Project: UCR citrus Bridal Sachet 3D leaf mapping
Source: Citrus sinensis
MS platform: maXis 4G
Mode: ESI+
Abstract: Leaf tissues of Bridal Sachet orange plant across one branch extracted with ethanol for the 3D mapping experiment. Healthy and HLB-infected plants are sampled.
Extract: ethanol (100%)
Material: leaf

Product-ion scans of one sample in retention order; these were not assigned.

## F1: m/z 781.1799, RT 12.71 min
{"moz": [80.949,92.065,147.063,175.030,184.979,195.009,209.013,219.030,223.240,226.037,273.915,284.069,284.997,295.894,299.062,301.214,357.052,359.030,361.138,365.790,371.089,373.114,399.255,427.269,431.077,445.124,470.709,480.913,485.296,503.109,610.374,672.965,679.518,693.992,779.516,781.188], "int": [30,68,21,33,48,38,29,29,60,21,23,35,21,18,32,23,27,41,30,44,30,33,35,24,35,29,27,26,29,21,32,24,18,65,35,999]}

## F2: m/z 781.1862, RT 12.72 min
{"moz": [168.054,209.011,223.061,226.055,267.008,284.026,285.008,286.011,297.083,299.065,300.058,301.064,302.823,349.806,355.064,357.072,361.028,371.098,372.094,373.101,374.092,375.094,429.085,430.089,431.077,432.082,445.117,446.108,447.114,521.131,579.107,693.999,777.227,778.198,779.497,781.187], "int": [14,12,32,22,19,13,14,15,22,50,13,18,14,13,27,34,26,38,39,77,12,15,26,21,12,30,31,17,25,14,12,12,13,19,16,999]}

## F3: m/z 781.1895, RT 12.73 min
{"moz": [167.051,223.025,225.043,267.005,268.003,285.023,286.009,286.994,297.081,299.056,300.070,308.034,343.017,345.955,355.080,356.071,357.069,357.100,358.071,359.032,360.041,371.066,371.105,372.102,372.201,373.098,391.107,429.087,445.121,446.113,447.120,504.101,506.110,778.231,779.518,781.188], "int": [10,11,47,15,10,12,15,10,24,46,18,9,9,12,13,13,31,20,11,18,12,9,62,59,10,37,9,15,23,28,21,18,9,10,15,999]}

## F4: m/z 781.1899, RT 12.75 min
{"moz": [87.042,90.979,107.967,117.006,169.060,170.025,223.068,249.873,258.977,265.021,266.938,285.012,286.010,297.117,298.082,310.102,355.071,357.085,359.219,371.103,372.065,372.108,373.103,374.083,432.078,445.115,446.129,447.112,448.121,519.950,602.615,626.887,737.818,753.685,779.482,781.187], "int": [33,29,30,22,20,21,28,22,23,19,20,41,19,22,32,19,33,39,21,27,30,41,39,21,22,34,42,30,33,23,25,23,33,20,29,999]}

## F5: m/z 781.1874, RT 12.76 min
{"moz": [80.948,178.899,199.053,215.846,223.061,225.069,252.099,266.996,297.067,314.939,335.809,337.905,355.086,356.070,357.070,359.024,364.947,367.113,372.098,373.083,415.747,431.105,452.728,454.726,456.492,561.141,569.909,599.698,608.653,613.244,642.484,642.813,660.982,779.485,779.534,781.192], "int": [98,76,58,69,164,65,69,105,69,120,73,84,134,116,73,62,109,84,109,91,73,73,65,58,58,84,73,69,84,76,105,58,76,131,105,999]}

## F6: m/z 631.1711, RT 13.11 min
{"moz": [87.978,133.008,148.067,153.020,155.020,167.060,174.041,192.046,223.064,225.045,225.069,226.056,237.110,240.099,261.892,265.022,268.982,281.046,285.004,298.075,299.065,300.062,341.010,355.055,357.070,357.097,360.037,361.028,372.105,373.228,374.097,429.083,447.150,588.552,629.480,631.170], "int": [57,49,52,65,75,59,44,57,65,62,54,77,62,54,46,62,46,77,95,41,155,54,41,67,54,57,46,157,88,62,124,59,46,39,85,999]}

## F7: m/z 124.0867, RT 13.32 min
{"moz": [123.054,123.093,123.963,124.037,124.057,124.087], "int": [10,101,116,70,26,999]}

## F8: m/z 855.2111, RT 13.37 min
{"moz": [149.044,167.052,194.996,223.065,224.059,225.050,226.045,267.002,268.001,285.012,286.010,287.009,299.062,300.069,301.059,326.965,355.071,356.070,357.069,360.023,361.024,370.125,371.101,372.109,373.101,375.090,429.087,430.089,445.118,446.122,447.123,448.118,520.140,852.251,852.525,855.209], "int": [27,26,18,66,19,38,51,19,20,53,35,38,91,37,56,20,106,76,75,29,18,19,120,91,109,23,28,28,52,56,64,23,23,27,19,999]}

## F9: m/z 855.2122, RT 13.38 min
{"moz": [149.047,208.037,223.064,224.067,225.043,227.043,265.022,278.974,285.010,286.007,287.007,297.085,298.078,299.063,300.056,301.069,305.032,344.993,355.073,356.069,357.070,360.024,361.025,371.103,372.102,373.102,374.105,429.090,445.115,446.121,447.116,504.111,505.107,578.131,817.206,855.211], "int": [34,30,47,36,94,28,30,28,58,33,34,64,54,57,74,30,26,25,104,84,99,29,33,165,87,53,46,50,41,55,34,27,23,33,24,999]}

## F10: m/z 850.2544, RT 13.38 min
{"moz": [149.056,180.961,190.905,207.027,216.005,223.058,225.043,239.094,239.118,240.951,267.011,268.008,268.977,278.136,281.050,285.012,286.012,297.076,298.086,299.059,300.058,341.013,355.075,356.061,359.029,371.101,372.099,415.036,429.096,431.086,445.117,446.135,449.111,571.110,808.002,848.485], "int": [213,144,165,191,133,425,723,244,175,165,128,165,255,144,324,882,260,308,149,999,276,282,813,478,436,531,409,133,303,138,308,255,133,128,213,128]}

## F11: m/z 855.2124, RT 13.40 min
{"moz": [165.059,214.041,223.062,225.039,250.894,266.994,281.047,283.024,285.009,295.101,299.060,301.062,329.976,355.077,356.070,357.060,359.031,360.028,360.056,363.894,371.102,372.100,372.914,373.095,431.083,445.123,447.119,503.375,567.362,652.148,737.643,739.742,817.674,850.258,851.079,855.212], "int": [64,49,75,102,41,41,38,64,89,40,99,78,38,81,67,56,94,75,43,54,102,134,40,137,61,126,59,46,41,43,57,43,40,43,56,999]}

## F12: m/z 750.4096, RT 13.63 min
{"moz": [154.961,191.136,194.021,271.072,301.070,317.077,331.152,333.066,333.127,335.072,361.807,365.263,369.197,387.213,441.285,448.158,471.175,473.133,473.165,487.187,490.178,535.009,623.011,631.420,655.314,693.357,693.426,694.357,695.345,696.355,696.471,709.380,710.388,711.378,712.397,748.532], "int": [26,41,24,49,30,26,71,47,26,42,28,30,37,97,26,36,43,31,25,55,24,25,28,30,26,120,37,87,58,36,30,999,405,382,78,25]}
